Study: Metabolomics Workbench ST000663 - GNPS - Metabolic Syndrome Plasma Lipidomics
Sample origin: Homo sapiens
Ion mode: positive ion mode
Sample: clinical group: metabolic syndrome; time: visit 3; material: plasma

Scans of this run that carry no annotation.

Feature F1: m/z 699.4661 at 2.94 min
219.174	100
231.172	73
553.233	13
608.368	13
638.279	14
639.313	27
639.423	38
639.444	29
657.290	14
699.473	88

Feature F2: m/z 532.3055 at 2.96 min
119.085	98
120.089	26
133.064	43
195.115	12
209.124	11
237.162	100
263.126	18
264.129	10
279.124	17
398.206	22

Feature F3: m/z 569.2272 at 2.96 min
515.445	16
533.437	100
551.468	68

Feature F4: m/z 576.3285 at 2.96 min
119.087	41
133.064	19
147.115	31
263.127	37
307.122	16
397.205	21
411.169	22
531.272	100
559.301	30
576.328	15

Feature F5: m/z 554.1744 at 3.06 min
73.047	7
207.034	12
223.064	38
267.002	27
281.050	27
297.081	10
355.067	100
371.101	93
429.085	9
554.180	17

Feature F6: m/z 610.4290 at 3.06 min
141.018	6
151.075	62
355.072	7
417.370	97
482.365	26
557.377	36
593.388	5
593.417	6
593.464	10
610.430	100

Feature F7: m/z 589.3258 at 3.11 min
59.063	29
236.975	3
466.956	3
529.282	5
589.325	100

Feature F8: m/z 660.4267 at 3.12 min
88.113	21
313.274	4
455.375	4
514.229	7
554.259	6
574.289	4
625.418	10
625.456	5
643.488	6
660.421	100

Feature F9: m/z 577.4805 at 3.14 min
279.227	13
405.384	14
475.169	21
477.396	9
517.275	13
517.357	24
532.271	9
541.457	22
559.471	100
577.475	78

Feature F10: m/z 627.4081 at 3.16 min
167.068	4
203.146	3
219.173	100
221.839	5
610.520	8
627.414	34

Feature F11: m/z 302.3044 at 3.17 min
57.072	15
93.070	19
105.034	7
189.153	18
267.199	11
267.232	32
285.182	100
285.246	44
285.274	22
285.301	33

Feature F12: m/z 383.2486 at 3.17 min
323.225	100
341.237	42
359.249	6
383.252	36

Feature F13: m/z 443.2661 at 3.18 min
309.210	42
323.225	100
323.253	3
327.222	32
341.229	10
341.241	23
359.253	5
383.240	36
401.263	9
443.265	51

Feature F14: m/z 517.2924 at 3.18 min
119.085	97
133.063	20
195.119	10
235.147	27
237.164	100
293.136	8
368.284	9
397.184	41
457.269	20
517.289	10

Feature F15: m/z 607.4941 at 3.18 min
165.093	5
323.223	92
341.238	36
431.381	8
607.491	100

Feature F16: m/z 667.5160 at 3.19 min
309.209	24
323.225	34
327.219	11
341.236	13
345.233	1
359.255	2
383.248	6
607.493	19
625.510	4
667.516	100

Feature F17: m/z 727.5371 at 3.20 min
309.209	10
323.225	7
327.219	4
341.236	4
383.248	9
443.267	24
607.494	10
667.516	100
685.524	4
727.533	10

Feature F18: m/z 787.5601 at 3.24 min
309.208	22
327.219	9
383.246	9
443.264	100
461.275	7
635.492	11
653.498	10
667.513	15
727.536	31
787.554	46

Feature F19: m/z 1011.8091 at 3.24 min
309.209	3
653.496	3
667.515	100
685.525	4
727.534	14
1011.805	98

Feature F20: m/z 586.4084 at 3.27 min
119.084	24
133.099	4
135.083	7
273.257	14
289.250	17
302.300	10
465.230	5
526.285	4
551.375	4
569.381	100

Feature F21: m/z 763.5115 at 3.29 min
309.207	12
327.221	8
419.222	7
635.471	5
635.497	12
653.503	7
667.529	11
727.517	7
727.543	21
763.512	100

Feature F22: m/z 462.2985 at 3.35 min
135.081	5
207.109	12
209.122	9
222.139	9
235.151	10
237.164	100
383.971	5
429.076	5
445.124	5
445.265	22

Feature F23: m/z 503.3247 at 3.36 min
309.203	62
323.224	72
323.248	27
341.228	33
341.243	33
383.249	88
441.211	24
443.267	100
461.286	22
485.366	22

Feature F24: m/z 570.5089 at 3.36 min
363.361	33
441.017	12
461.476	20
471.444	13
489.463	83
499.453	25
517.458	100
535.463	84
553.425	23
553.493	9

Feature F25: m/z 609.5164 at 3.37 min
59.062	12
184.072	12
489.249	50
489.321	30
547.232	32
549.278	64
574.442	22
574.504	33
591.460	33
592.464	100

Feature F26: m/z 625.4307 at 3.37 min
165.088	11
432.398	3
539.205	12
564.910	3
565.175	21
565.233	9
565.326	3
625.431	100

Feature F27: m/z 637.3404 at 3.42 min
165.030	3
241.062	1
297.123	2
337.022	1
353.187	10
469.156	1
525.214	5
581.275	19
635.287	1
637.339	100

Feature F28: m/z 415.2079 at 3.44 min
98.976	1
119.088	12
276.939	7
294.904	2
415.204	100

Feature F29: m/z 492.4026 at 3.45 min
60.081	5
102.128	87
251.047	31
307.110	36
325.220	7
363.171	58
419.232	54
475.301	100
492.405	11

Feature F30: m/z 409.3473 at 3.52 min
57.075	4
149.023	100
150.027	50
167.034	12
168.037	7
262.154	7
279.159	8
280.166	4
392.287	49
409.351	20

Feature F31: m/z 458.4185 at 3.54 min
88.111	23
88.121	5
155.050	11
173.040	17
209.121	8
285.163	15
338.239	11
398.295	100
416.308	41
458.421	18

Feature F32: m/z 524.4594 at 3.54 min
88.108	19
133.081	23
184.073	79
235.148	22
282.964	43
355.172	40
373.186	66
506.362	26
507.173	52
507.428	100

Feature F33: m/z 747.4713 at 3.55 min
276.092	13
382.138	11
438.196	16
506.192	57
544.246	13
562.257	43
618.310	100
674.379	36
730.439	26
747.472	40

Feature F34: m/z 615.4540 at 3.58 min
89.064	3
133.088	11
319.191	7
337.231	2
390.965	4
397.290	2
553.240	2
606.935	5
615.446	100

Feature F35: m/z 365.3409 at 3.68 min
67.054	17
98.973	21
109.103	100
156.966	56
217.024	44
235.031	11
239.247	11
244.908	11
294.217	29
305.325	21

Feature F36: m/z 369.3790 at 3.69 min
164.957	8
266.983	6
317.330	3
324.323	77
327.077	3
351.212	7
352.198	3
369.383	100

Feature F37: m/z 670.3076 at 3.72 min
541.155	13
597.216	32
653.280	100
670.304	12

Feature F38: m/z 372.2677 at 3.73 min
119.085	32
179.085	2
205.104	5
220.127	26
235.148	82
249.164	3
256.270	4
327.204	15
355.104	28
372.268	100

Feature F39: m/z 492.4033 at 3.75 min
102.128	100
251.046	11
307.108	26
325.208	3
363.171	50
419.234	30
475.295	57
492.400	22

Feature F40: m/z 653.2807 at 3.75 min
329.101	4
353.003	4
409.059	3
409.085	2
485.095	5
541.155	19
597.218	53
653.282	100

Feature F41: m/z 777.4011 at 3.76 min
355.076	7
430.088	7
542.192	22
597.181	9
704.290	40
704.312	49
704.351	9
760.366	100
760.405	6
777.409	38

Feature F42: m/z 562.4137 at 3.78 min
86.097	7
88.110	2
104.105	3
181.026	5
184.063	1
291.225	5
465.359	7
482.404	4
527.174	2
562.421	100

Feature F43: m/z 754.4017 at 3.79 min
102.128	43
184.074	2
754.396	100

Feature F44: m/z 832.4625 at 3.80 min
163.109	12
184.070	11
250.087	17
355.067	22
647.243	19
647.264	18
703.310	100
759.380	34
815.433	65
832.457	24

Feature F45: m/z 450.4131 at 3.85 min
59.063	100
60.065	12
151.097	17
266.995	12
281.055	15
341.052	29
347.313	92
415.353	19
415.368	11
433.379	32

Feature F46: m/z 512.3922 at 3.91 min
327.198	21
363.328	15
379.356	68
381.326	15
407.341	14
421.367	100
449.366	47
467.371	56
477.358	36
495.372	72

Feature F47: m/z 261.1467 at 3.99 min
98.976	100
99.979	28
140.001	7
141.004	17
158.994	31
159.033	9
159.999	19
160.038	11
200.063	6
201.062	6

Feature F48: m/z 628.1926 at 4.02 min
223.062	30
266.998	19
281.052	22
297.082	7
341.016	21
355.069	100
371.100	95
429.088	17
445.117	27
628.192	49

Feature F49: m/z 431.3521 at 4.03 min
97.107	6
156.138	8
167.071	10
174.147	18
175.150	20
297.278	50
298.282	100
371.205	10
413.383	10
431.351	21

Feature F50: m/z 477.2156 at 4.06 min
117.009	11
159.019	8
165.029	14
183.041	31
229.003	59
379.104	14
417.174	5
435.168	100
460.285	6
477.212	54

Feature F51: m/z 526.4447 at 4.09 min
88.112	100
89.058	12
133.085	41
177.109	29
327.202	78
413.267	17
466.182	18
508.423	31
509.229	31
509.423	37

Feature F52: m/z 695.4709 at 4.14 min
59.061	8
219.172	100
408.829	6
580.531	59
580.551	22
597.423	3
635.286	25
678.432	35
678.463	59
695.465	48

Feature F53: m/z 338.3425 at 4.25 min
59.061	1
88.115	1
134.094	4
237.085	4
256.263	44
303.242	2
321.184	1
321.279	3
338.340	100

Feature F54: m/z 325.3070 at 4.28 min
69.075	38
102.082	18
180.175	45
208.167	100
307.224	8

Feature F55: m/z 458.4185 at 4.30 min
88.078	9
88.114	66
173.044	17
187.917	11
397.297	20
398.288	82
398.305	13
416.311	42
441.294	13
458.415	100

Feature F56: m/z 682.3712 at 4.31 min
119.085	30
133.064	35
237.164	28
279.121	11
307.116	24
411.177	25
441.190	24
531.281	19
545.257	39
665.341	100

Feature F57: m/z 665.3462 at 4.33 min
119.087	20
133.065	16
235.152	11
237.164	26
279.124	11
411.174	5
429.187	10
441.191	9
531.277	8
665.347	100

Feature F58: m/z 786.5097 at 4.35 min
59.061	7
59.072	1
184.068	7
726.154	2
786.511	100

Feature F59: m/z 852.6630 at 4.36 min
151.076	3
166.086	4
184.072	6
415.353	3
427.360	6
444.383	89
462.392	100
852.652	19

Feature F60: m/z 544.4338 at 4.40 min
70.066	5
116.070	14
135.083	4
165.091	66
167.990	5
205.119	6
227.083	12
429.372	17
509.345	6
544.433	100

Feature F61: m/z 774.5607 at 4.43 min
184.073	19
756.551	58
774.557	100

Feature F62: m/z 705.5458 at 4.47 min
184.071	56
414.298	17
433.316	3
451.333	15
465.336	7
585.430	3
645.283	4
645.419	8
687.535	5
705.552	100

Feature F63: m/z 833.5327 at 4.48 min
219.175	13
486.227	7
542.275	7
648.335	10
704.386	21
711.492	9
760.461	22
771.432	7
816.520	18
833.535	100

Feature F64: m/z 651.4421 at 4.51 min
130.025	13
184.074	82
185.077	15
198.086	95
219.173	78
261.109	17
416.252	100
486.301	6
591.273	4
634.424	30

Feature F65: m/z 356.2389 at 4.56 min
162.946	8
253.143	8
262.254	5
304.306	8
321.313	4
322.318	9
338.342	34
339.344	100
347.235	10
356.239	38

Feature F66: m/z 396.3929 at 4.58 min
59.063	32
71.087	5
101.060	8
113.132	4
149.023	100
249.076	8
261.146	13
361.199	4
379.211	42
396.393	12

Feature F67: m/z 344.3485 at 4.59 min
133.087	4
152.063	6
153.070	5
215.025	8
233.038	6
251.044	5
327.077	100
327.203	11
344.350	78

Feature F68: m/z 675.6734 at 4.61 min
184.072	100
185.076	34
186.074	18
321.314	5
338.340	38
397.289	5
615.433	7
658.459	8
675.676	5

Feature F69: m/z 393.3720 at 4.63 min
109.102	13
149.023	100
150.026	78
151.027	55
167.034	13
168.037	17
169.039	8
272.943	5
280.164	8
281.162	8

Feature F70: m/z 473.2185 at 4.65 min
147.020	10
147.116	4
165.031	4
229.001	4
305.034	5
361.097	12
417.159	100
473.220	35

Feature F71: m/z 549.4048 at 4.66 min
133.103	13
161.131	6
187.150	10
204.983	25
222.990	8
291.129	6
317.103	41
335.119	26
489.255	100
507.265	56

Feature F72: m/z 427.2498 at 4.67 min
164.984	33
179.004	100
210.989	19
247.063	41

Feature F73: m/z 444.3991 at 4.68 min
165.095	28
165.106	14
166.088	7
191.110	22
427.301	11
427.346	100
427.366	33
427.384	11

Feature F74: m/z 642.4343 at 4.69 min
119.086	43
357.263	3
456.131	3
491.337	7
512.183	4
569.257	6
625.325	39
625.402	100
642.443	34

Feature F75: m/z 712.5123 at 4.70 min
88.113	23
89.115	10
509.179	4
592.428	8
614.448	11
621.296	20
643.284	4
649.498	5
694.348	16
712.518	100

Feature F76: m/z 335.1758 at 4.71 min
149.024	22
159.079	7
205.045	11
213.126	6
223.054	14
256.976	3
271.208	38
277.134	3
279.118	3
335.175	100

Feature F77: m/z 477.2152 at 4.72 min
213.163	7
215.143	18
223.052	23
271.205	22
279.115	36
305.032	22
335.175	69
361.095	47
417.156	100
477.216	10

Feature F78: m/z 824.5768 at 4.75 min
184.073	25
621.312	22
638.330	8
704.300	33
720.285	15
722.316	34
764.350	13
782.329	11
806.567	87
824.576	100

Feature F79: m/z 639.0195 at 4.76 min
223.052	15
271.206	10
279.115	15
335.177	15
453.121	24
509.184	74
510.187	10
565.246	48
621.307	100
622.314	44

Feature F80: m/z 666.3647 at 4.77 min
279.115	3
509.183	12
565.247	9
621.309	93
666.366	100

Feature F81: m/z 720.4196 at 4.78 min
100.112	9
184.072	17
185.074	2
621.295	2
621.314	2
621.329	3
678.279	2
690.404	2
698.276	1
720.412	100

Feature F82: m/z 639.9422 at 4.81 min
223.051	7
279.113	6
336.179	6
453.121	7
454.124	11
509.183	15
510.186	43
565.245	6
566.248	34
622.309	100

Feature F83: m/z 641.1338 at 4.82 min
454.124	4
455.127	5
510.185	11
511.188	21
512.193	4
566.247	4
567.249	17
568.250	3
623.313	100
624.316	30

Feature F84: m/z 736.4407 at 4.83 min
116.144	42
547.471	2
621.300	8
622.297	3
622.320	2
623.310	9
623.333	3
675.396	2
676.411	4
736.440	100

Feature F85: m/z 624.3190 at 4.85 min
224.056	3
337.186	3
455.131	5
456.135	4
510.191	6
511.189	14
512.193	16
567.256	9
568.253	14
624.320	100

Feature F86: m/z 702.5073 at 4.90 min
184.073	31
281.051	4
341.016	6
355.069	15
371.101	17
429.086	12
445.118	11
644.292	4
667.177	4
702.502	100

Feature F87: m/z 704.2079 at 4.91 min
184.074	38
355.071	28
357.070	29
373.099	19
431.087	31
445.124	13
446.115	14
447.117	33
669.171	14
704.209	100

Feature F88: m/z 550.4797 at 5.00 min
88.113	70
221.086	7
317.105	20
335.108	18
336.118	24
429.358	9
490.255	23
490.291	10
508.267	42
550.478	100

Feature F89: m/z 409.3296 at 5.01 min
71.087	8
149.023	100
150.025	49
165.088	8
167.032	11
167.038	8
280.162	11
391.259	9
392.290	56
409.325	24

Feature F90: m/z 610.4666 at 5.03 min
165.090	48
180.086	6
266.998	4
355.069	6
355.079	7
431.382	100
431.415	13
490.251	10
593.429	4
610.459	64

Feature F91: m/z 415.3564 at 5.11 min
88.112	1
123.083	2
151.074	35
177.089	11
191.105	14
205.122	29
219.137	8
341.301	24
355.735	8
415.353	100

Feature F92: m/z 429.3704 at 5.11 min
137.098	6
165.091	100
189.168	3
205.116	24
429.364	58

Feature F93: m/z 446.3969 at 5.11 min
139.075	4
164.106	5
165.090	41
428.386	100
429.371	17
446.394	55

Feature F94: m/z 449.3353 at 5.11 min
59.063	62
59.071	10
165.091	2
430.394	6
431.396	16
449.337	100

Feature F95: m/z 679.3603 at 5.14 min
59.062	12
184.074	54
185.074	19
186.077	9
498.479	7
622.468	7
623.475	20
675.546	36
676.536	25
679.358	100

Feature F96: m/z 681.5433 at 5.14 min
331.124	2
387.202	2
468.475	4
498.480	13
561.363	3
583.267	2
621.311	4
622.475	32
639.325	13
681.547	100

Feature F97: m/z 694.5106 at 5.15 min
264.272	3
448.783	2
474.467	12
492.475	11
579.536	22
624.412	2
654.408	9
664.985	8
675.516	3
694.516	100

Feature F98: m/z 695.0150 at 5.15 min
346.012	7
474.469	23
475.476	5
492.473	14
493.480	9
579.534	23
654.410	10
664.982	15
665.498	13
695.016	100

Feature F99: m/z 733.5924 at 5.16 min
184.073	61
414.301	7
675.541	100
733.584	34

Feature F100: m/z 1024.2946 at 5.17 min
184.073	14
474.465	4
638.452	18
675.538	52
676.541	14
687.014	5
694.517	10
697.517	35
698.527	12
1024.297	100

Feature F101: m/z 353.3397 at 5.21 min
69.071	100
86.098	13
87.096	4
149.024	5
232.936	4
285.279	44
336.283	14

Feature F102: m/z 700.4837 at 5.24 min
146.981	3
184.074	9
495.434	2
517.415	11
641.418	14
676.543	3
697.499	3
697.529	2
698.252	3
700.485	100

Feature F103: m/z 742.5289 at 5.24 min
184.073	47
308.293	3
352.364	15
391.285	2
518.492	8
682.450	9
683.453	30
713.059	5
742.524	100

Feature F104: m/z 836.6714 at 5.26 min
165.091	10
184.073	15
429.371	13
576.509	12
776.487	10
778.533	100
818.582	6
836.673	5

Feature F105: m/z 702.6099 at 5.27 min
125.000	5
184.073	100
185.076	36
684.549	8
700.299	5

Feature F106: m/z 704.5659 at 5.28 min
184.073	33
185.076	13
186.077	12
187.080	2
686.556	1
701.562	1
704.564	100

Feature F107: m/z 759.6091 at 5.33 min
184.073	30
701.556	100

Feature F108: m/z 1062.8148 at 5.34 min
184.073	9
540.475	4
664.476	7
701.553	57
723.537	56
724.538	3
1062.815	100

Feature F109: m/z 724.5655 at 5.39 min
540.473	14
541.475	73
664.466	13
665.469	100

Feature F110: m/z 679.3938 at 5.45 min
59.062	54
184.071	100
184.092	4
185.079	30
621.342	36

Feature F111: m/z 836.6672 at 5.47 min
165.090	13
184.073	14
429.372	10
778.535	100
836.659	7

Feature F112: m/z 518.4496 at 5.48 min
88.113	51
385.247	14
438.383	26
518.451	100

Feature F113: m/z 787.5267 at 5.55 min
184.071	6
185.074	2
236.151	1
444.215	4
502.319	1
527.241	2
646.491	5
757.539	2
784.935	5
787.523	100

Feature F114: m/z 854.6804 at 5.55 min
149.022	14
167.033	4
184.074	3
279.158	8
391.282	100
429.370	34
464.408	3
810.483	9
854.679	9

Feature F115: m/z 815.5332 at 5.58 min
184.073	8
219.173	100
233.188	35
362.170	22
524.277	9
599.498	19
632.480	13
757.532	16
798.509	9
798.539	11

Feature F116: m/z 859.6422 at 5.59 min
184.074	3
301.133	3
413.265	100
469.329	3
469.364	11
859.643	49

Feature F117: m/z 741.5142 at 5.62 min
184.071	18
502.329	4
558.481	31
569.451	4
682.478	46
693.432	5
693.453	16
730.532	100
732.526	4
733.541	4

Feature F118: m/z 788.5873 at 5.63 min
184.073	17
730.534	100
788.577	26
